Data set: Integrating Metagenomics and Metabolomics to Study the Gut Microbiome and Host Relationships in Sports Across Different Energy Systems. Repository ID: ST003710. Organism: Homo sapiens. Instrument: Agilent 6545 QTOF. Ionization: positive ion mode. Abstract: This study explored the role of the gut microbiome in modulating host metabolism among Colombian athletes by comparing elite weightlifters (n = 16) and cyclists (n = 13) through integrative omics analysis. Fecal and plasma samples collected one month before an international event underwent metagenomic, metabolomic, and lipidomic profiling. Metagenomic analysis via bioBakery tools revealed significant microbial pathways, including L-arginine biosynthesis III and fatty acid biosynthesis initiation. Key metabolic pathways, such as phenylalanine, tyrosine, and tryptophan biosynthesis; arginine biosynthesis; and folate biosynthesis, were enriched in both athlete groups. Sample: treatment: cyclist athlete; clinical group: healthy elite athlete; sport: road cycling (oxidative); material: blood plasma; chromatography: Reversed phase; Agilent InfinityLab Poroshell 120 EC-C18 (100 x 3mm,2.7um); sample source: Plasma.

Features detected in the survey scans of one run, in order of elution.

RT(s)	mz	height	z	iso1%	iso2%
714	89.940	1.8e3	-	-	-
714	396.333	1.3e3	-	-	-
715	90.947	2.5e3	-	-	-
715	335.280	1.5e3	-	-	-
715	158.154	1.3e3	-	-	-
716	149.023	6.0e3	-	-	-
717	540.367	8.2e3	1	19	-
717	428.371	5.7e3	1	31	-
717	440.314	2.1e3	-	-	-
717	447.347	1.7e3	-	-	-
717	195.121	1.3e3	-	-	-
718	219.174	2.4e3	-	-	-
719	462.298	6.1e3	1	19	-
719	579.226	2.6e3	-	-	-
719	207.175	2.1e3	-	-	-
719	222.113	1.4e3	-	-	-
719	518.262	1.3e3	-	-	-
720	804.553	8.3e3	1	52	-
720	536.229	3.3e3	-	-	-
720	308.295	3.0e3	-	-	-
720	367.286	1.8e3	-	-	-
720	128.951	1.5e3	-	-	-
720	904.478	1.4e3	1	79	-
721	568.338	4.8e3	-	-	-
721	644.264	4.5e3	1	38	-
721	679.231	2.1e3	-	-	-
721	613.244	1.8e3	-	-	-
721	644.459	1.4e3	-	-	-
722	572.372	8.8e3	1	33	-
722	1001.658	3.3e3	-	-	-
722	689.261	3.0e3	-	-	-
722	604.273	2.1e3	-	-	-
722	581.277	1.7e3	-	-	-
723	624.282	3.3e3	-	-	-
723	959.646	2.3e3	-	-	-
723	1027.667	2.1e3	-	-	-
723	1056.622	1.8e3	-	-	-
723	591.333	1.7e3	-	-	-
723	925.116	1.5e3	-	-	-
724	809.488	7.7e3	2	115	-
724	125.000	7.0e3	-	-	-
724	1017.689	6.7e3	1	57	15
724	578.276	6.6e3	1	57	38
724	541.330	6.1e3	2	41	-
724	794.014	6.1e3	2	79	-
724	1087.669	5.6e3	1	61	-
724	258.111	5.2e3	-	-	-
724	867.359	5.2e3	1	47	-
724	802.003	4.5e3	2	59	-
724	533.340	4.5e3	2	82	-
724	606.307	4.4e3	1	26	-
724	639.436	3.8e3	-	-	-
724	576.276	3.6e3	1	43	-
724	1025.690	3.3e3	1	72	-
724	617.279	3.3e3	1	54	40
724	314.031	2.4e3	-	-	-
724	1063.677	2.3e3	-	-	-
724	593.279	2.3e3	-	-	-
724	820.478	2.2e3	2	114	-
724	1041.678	2.1e3	1	67	-
724	812.993	2.0e3	-	-	-
724	1050.163	1.8e3	2	121	-
724	889.340	1.7e3	1	45	-
724	166.063	1.5e3	-	-	-
724	505.386	1.5e3	-	-	-
724	809.353	1.5e3	-	-	-
724	822.979	1.4e3	2	110	-
724	688.484	1.3e3	-	-	-
724	840.965	1.3e3	-	-	-
725	564.325	7.5e3	1	30	30
725	485.264	6.5e3	1	22	-
725	1034.689	4.2e3	2	69	-
725	805.009	2.9e3	2	95	-
725	596.372	2.7e3	-	-	-
725	590.332	2.4e3	-	-	-
725	240.100	2.4e3	-	-	-
725	559.803	2.0e3	-	-	-
725	1094.620	1.7e3	1	81	-
725	592.322	1.7e3	-	-	-
725	561.358	1.5e3	-	-	-
725	468.307	1.3e3	-	-	-
726	476.374	3.3e3	-	-	-
726	605.277	3.2e3	-	-	-
726	614.251	1.9e3	-	-	-
726	831.335	1.8e3	1	52	-
726	600.432	1.6e3	-	-	-
726	714.344	1.4e3	-	-	-
726	775.014	1.3e3	-	-	-
727	611.246	3.1e3	1	44	-
727	660.308	2.8e3	-	-	-
727	277.180	2.6e3	-	-	-
727	632.312	2.4e3	-	-	-
727	627.262	2.4e3	-	-	-
727	161.096	2.3e3	-	-	-
727	796.525	2.0e3	-	-	-
727	642.302	1.7e3	-	-	-
727	796.616	1.4e3	-	-	-
727	262.144	1.4e3	-	-	-
727	556.407	1.3e3	-	-	-
728	417.337	5.5e3	-	-	-
